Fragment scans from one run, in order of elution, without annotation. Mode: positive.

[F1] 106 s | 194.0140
194.0105[33],169.0847[13],168.0778[20],167.9901[12],167.9796[11],167.0675[9],165.9835[100],162.0432[9],151.0833[10],148.0220[8],141.0604[8],140.0541[15],138.9613[42],137.0798[6],136.0301[30],135.0202[15],122.0109[36],115.0570[34],109.0169[23],109.0022[9],108.0059[53],107.0537[8],102.0403[19],100.0822[6],92.0480[6],79.0589[6],78.0461[6],70.0710[27]

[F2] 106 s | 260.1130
260.1135[6],243.1080[5],241.0957[4],233.1186[4],232.1197[25],231.1105[22],230.1031[51],217.0925[15],216.0857[8],215.0938[15],205.0926[3],202.0843[7],182.0593[5],155.0758[10],154.0714[47],144.0807[10],143.0782[100],142.0698[9],131.0739[6],130.0705[72],127.0565[6],117.0635[8],115.0588[10],103.0585[5]

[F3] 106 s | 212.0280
194.0153[6],169.9945[7],169.0028[7],167.9989[100],167.0656[3],166.9858[3],165.9823[19],140.0570[5],137.0278[4],136.0254[34],135.0181[71],124.0267[20],122.0119[8],110.0214[8],109.0152[18],108.0067[11],102.0377[4],92.0535[6]

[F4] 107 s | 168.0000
168.0029[23],166.0692[5],140.0586[22],137.0356[7],137.0125[15],136.0263[36],135.0174[100],127.0589[11],126.0479[5],126.0365[5],124.0256[15],115.0573[26],114.0198[5],111.0066[7],110.0308[10],110.0207[9],109.0156[36],108.0075[9],107.0034[5],97.0212[7],96.9659[8],84.9354[5],83.9847[6],80.0502[5],78.0428[12],77.0428[24],72.9405[9],65.0442[13]

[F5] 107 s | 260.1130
260.1145[8],242.1039[4],241.0963[5],233.1256[5],232.1186[41],231.1095[31],230.1021[73],217.0944[19],216.0856[8],215.0928[13],205.0900[6],204.0866[4],203.0878[8],202.0874[5],155.0776[6],154.0709[61],144.0789[13],143.0780[100],142.0719[10],131.0719[5],130.0695[84],128.0592[14],127.0599[10],118.9227[5],117.0634[5],115.0598[22],107.0541[4],103.0580[14]

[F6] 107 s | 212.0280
194.0141[6],169.9931[5],169.0025[10],167.9993[100],167.0701[4],166.9884[3],165.9839[24],140.0535[6],138.9739[3],137.0294[4],136.0258[44],135.0182[75],124.0255[22],122.0107[10],110.0212[8],109.0147[16],108.0068[11],102.0353[4],92.0530[7]

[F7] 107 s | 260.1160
260.1164[18],243.1126[5],232.1201[37],231.1099[20],230.1039[76],228.0896[5],218.0968[5],217.0933[20],215.0928[7],213.0717[4],204.0842[5],202.0849[8],189.0776[6],154.0695[68],144.0785[15],143.0775[100],142.0701[12],131.0721[9],130.0703[93],127.0575[4],126.0481[6],118.0694[6],117.0616[13],115.0579[9],103.0576[6],91.0564[5],89.0460[7],77.0409[5]

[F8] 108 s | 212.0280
169.9975[4],169.0015[9],167.9987[100],167.0637[3],166.9880[6],165.9846[18],140.0556[15],136.0269[27],135.0181[53],124.0257[16],122.0103[10],110.0208[9],109.0134[13],108.0074[6],92.0530[9],80.0558[4],70.0672[5]

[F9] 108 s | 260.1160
242.0888[10],233.1229[8],232.1173[65],231.1075[22],230.1028[89],229.0998[9],228.0879[9],217.0934[41],216.0878[9],215.0964[11],206.0955[9],204.0887[8],167.0748[9],155.0784[15],154.0710[88],144.0817[31],143.0766[100],142.0704[17],136.9347[9],131.0715[14],130.0686[83],128.0497[12],127.0558[12],117.0629[23],115.0537[23],107.0557[8],104.0523[10],103.0586[12]

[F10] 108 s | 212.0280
200.1001[4],170.0190[4],167.9995[100],167.0673[18],166.9857[5],165.9845[19],146.0655[3],140.0546[12],138.9537[4],138.0218[5],136.0254[33],135.0193[74],124.0267[20],122.0115[3],118.0620[4],114.0945[3],110.0675[4],110.0221[5],109.0162[24],108.0068[9],97.0737[3],92.0519[7],77.0401[4]

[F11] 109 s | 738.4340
621.3120[11],620.3127[15],393.1488[11],389.1941[24],376.1694[13],365.1484[15],359.2242[11],344.1703[16],337.1658[12],278.1611[10],261.2271[11],249.1670[20],247.1300[12],226.1224[100],219.0688[29],203.1164[30],198.1328[14],181.0919[19],137.0814[11],136.0812[47],119.0538[13],116.0943[13],115.0899[76],102.0609[33],91.0566[13],86.1021[18],84.0480[27],70.0683[24]

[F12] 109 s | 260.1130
244.1243[8],243.1173[30],241.0971[12],233.0903[15],232.1181[16],231.1066[30],230.1030[36],229.1017[13],228.0985[10],227.0802[11],217.0943[21],215.0987[10],214.0797[8],207.0860[8],203.0774[10],201.1060[46],154.0688[74],145.8239[7],143.0777[100],141.0451[8],133.0537[12],132.0396[7],131.0614[16],130.0689[64],118.9240[11],118.0711[7],115.0586[14],107.0547[24]

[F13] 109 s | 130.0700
130.0696[100],128.0550[11],117.0714[6],103.0594[24],102.0446[6],84.0862[34],81.9407[6],78.0491[6],77.0415[100],75.0247[8],74.0198[8],64.0255[6]

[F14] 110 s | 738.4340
657.4067[9],646.3828[12],586.3088[9],579.4312[21],568.3457[10],522.2850[9],389.2008[35],249.1755[11],249.1635[13],243.1112[11],237.1171[14],235.1502[10],233.1431[10],231.1053[26],226.1288[56],209.0995[19],199.1118[15],198.1298[22],137.0842[11],136.0805[52],115.0896[100],109.1062[9],102.0654[12],102.0586[40],92.0594[12],86.1018[13],84.0491[14],70.0688[33]

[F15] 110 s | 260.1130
244.1213[14],243.1275[29],233.0899[23],231.1175[18],230.1062[74],229.1060[48],228.0955[18],218.0938[12],217.0978[27],215.0941[24],215.0748[22],211.0960[12],201.1084[68],200.1008[23],185.0781[13],183.0956[14],173.1115[17],154.0700[49],145.0916[19],143.0777[100],135.0978[16],131.0761[14],130.0680[94],127.0603[14],122.0853[18],107.0545[32],103.0581[18],97.0702[12]

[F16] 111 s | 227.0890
227.0865[12],212.0933[13],210.1020[14],209.0837[26],191.0671[20],182.0811[19],181.0818[56],179.0642[10],167.0671[51],164.0543[8],158.0897[9],157.0746[25],156.0661[9],155.0727[38],155.0574[8],154.0711[100],153.1524[6],141.0664[7],140.0532[57],130.0687[23],129.0614[26],128.0630[28],128.0545[12],127.0610[32],120.0639[8],116.0596[9],115.0611[7],81.0711[8]

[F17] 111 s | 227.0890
210.1025[6],209.0751[28],198.0752[8],183.0960[4],182.0635[25],181.0838[68],179.0696[5],168.0847[8],167.0638[17],165.0578[4],164.0543[32],157.0792[19],155.0677[30],154.0697[100],141.0580[11],140.0527[23],130.0777[9],130.0701[19],128.0543[15],127.0658[5],127.0554[6],126.0772[8],125.0728[5],120.9573[4],114.0478[5],107.0598[4],105.0790[10],65.0436[4]

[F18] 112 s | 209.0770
196.0827[27],194.0791[18],183.0923[40],182.0866[35],181.0786[36],169.0788[17],168.0685[42],168.0064[14],167.0712[36],165.9818[16],155.0611[33],154.0711[70],153.0624[39],143.0684[26],142.0688[27],141.0641[31],140.0535[100],138.0344[14],137.0769[20],128.0676[21],128.0562[83],127.0604[55],115.0573[80],115.0456[20],107.0539[19],102.0426[40],91.0545[21],77.0429[26]

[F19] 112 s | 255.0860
227.0885[10],210.0805[4],209.0772[27],182.0830[13],181.0818[100],179.0653[5],155.0734[6],154.0701[60],153.0612[4],140.0552[3],128.0558[14],127.0585[24]

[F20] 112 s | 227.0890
227.0894[9],209.0769[33],185.0731[9],182.0806[9],181.0823[100],180.0767[10],179.0645[14],168.0866[7],167.0674[18],164.0547[10],157.0860[14],157.0756[12],156.0717[13],155.0656[32],154.0712[81],153.0599[12],140.0557[43],136.0435[11],129.0678[10],128.0529[47],127.0610[43],117.0638[6],108.0504[17],93.0727[7],91.0609[10],89.0386[6],77.0420[9],70.0639[7]

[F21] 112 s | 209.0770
195.0889[15],194.0826[13],183.0930[17],182.0845[36],179.0649[25],169.0780[18],168.0766[32],168.0005[14],167.0693[14],162.0608[14],156.0869[13],154.0685[48],153.0459[15],143.0618[100],142.0729[39],140.0572[29],128.0673[13],128.0554[36],127.0601[20],117.0616[53],116.0535[28],115.0593[96],101.0434[25],90.0475[27],89.0402[14],80.0536[15],78.9885[33],65.0421[14]

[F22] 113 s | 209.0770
195.0867[17],192.0709[7],184.0956[7],183.0952[26],182.0911[22],180.0680[14],179.0655[11],169.0777[18],168.0762[46],167.0684[11],164.0557[12],156.0852[14],154.0736[14],143.0619[50],142.0709[48],140.0544[24],130.0672[11],128.0536[24],127.0589[20],118.0646[15],117.0595[40],116.0584[15],115.0583[100],114.0357[10],107.0553[13],91.0556[13],89.0428[22],72.0473[9]

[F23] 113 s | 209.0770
195.0845[20],194.0763[8],183.0959[32],182.0897[22],169.0806[43],168.0739[21],167.0674[27],166.0723[7],156.0845[13],155.0716[20],154.0692[18],143.0655[57],142.0699[32],141.0597[10],140.0530[22],139.1350[7],130.0726[12],128.0645[15],127.0579[15],117.0613[32],116.0584[24],115.0578[100],107.0552[8],103.0572[7],101.0393[7],89.0401[13],78.9916[13],77.0379[7]

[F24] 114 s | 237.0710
220.0897[10],218.9265[8],218.9132[20],206.0813[19],203.9009[8],200.9226[31],200.9046[9],181.1054[19],180.0708[8],179.0621[15],169.0871[9],153.9125[14],152.0564[9],147.0909[9],139.0518[12],138.9541[9],135.1013[8],134.0931[7],133.9136[27],133.0806[7],132.9132[9],122.0861[14],121.0814[100],118.0654[12],117.0603[21],106.0687[11],80.0497[24],77.0416[15]

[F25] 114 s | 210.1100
210.1061[45],208.0999[9],195.0852[22],194.0799[8],183.1032[24],182.0914[14],181.0804[6],169.0812[39],168.0746[19],167.0683[20],156.0902[6],155.0753[9],154.0759[7],143.0659[56],142.0757[14],142.0645[18],141.0585[17],140.0547[37],136.0254[7],129.0681[12],128.0710[7],128.0552[6],117.0616[37],116.0547[34],115.0583[100],107.0516[8],91.0552[6],89.0428[22]

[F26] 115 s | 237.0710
223.1469[14],223.1136[16],218.9257[46],206.0821[12],200.9109[85],198.0163[60],181.1100[15],168.0860[18],154.9112[13],154.0732[13],153.0713[10],149.9118[12],134.0811[11],132.9033[22],129.0742[13],121.0784[100],120.9566[17],120.0833[10],117.0623[17],115.0592[24],109.0814[24],106.0680[12],105.9604[9],104.9574[12],103.0561[12],94.0693[18],91.0546[12],53.0417[13]

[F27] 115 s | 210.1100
210.1099[57],194.0768[15],183.0986[62],182.0769[10],169.0834[52],168.0734[40],167.0639[21],157.0784[19],156.0881[10],155.0695[15],143.0655[72],142.0686[56],141.0606[21],140.0531[40],130.0701[16],128.0633[10],128.0501[11],117.0620[39],116.0554[23],115.0599[100],114.0491[16],113.0400[17],107.0586[10],107.0458[13],103.0585[20],91.0586[8],89.0435[29],80.9846[8]

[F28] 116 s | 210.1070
210.1077[48],194.0768[22],192.0770[11],189.0511[16],183.0959[65],183.0858[33],170.0835[12],169.0778[13],168.0702[14],167.0684[35],166.0719[20],155.0654[17],143.0651[55],142.0668[17],141.0588[18],140.0520[14],140.0451[20],138.1369[17],135.0857[15],135.0186[19],117.0608[100],116.0639[19],115.0607[70],107.0529[14],94.0261[13],79.0549[16],78.9865[21],70.0691[22]

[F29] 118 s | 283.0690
255.0767[7],242.0658[6],240.0512[21],222.1160[9],211.0404[11],198.9367[29],197.0675[24],183.0466[5],182.0421[10],180.9206[14],171.1552[13],170.1605[100],169.1728[9],169.0666[17],168.0580[6],156.1395[6],152.1536[7],151.0593[7],141.0755[18],139.0647[9],131.0531[10],128.0669[7],127.0579[10],117.0751[8],116.0582[8],115.0585[12],83.0481[7],71.0884[6]

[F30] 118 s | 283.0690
240.0529[3],226.9329[6],224.0524[3],198.9330[13],198.1574[4],197.0620[5],171.1623[9],170.1591[100],169.0785[3],155.0538[4],152.1436[4],141.0741[9],139.0536[4],115.0573[7],71.0888[11]
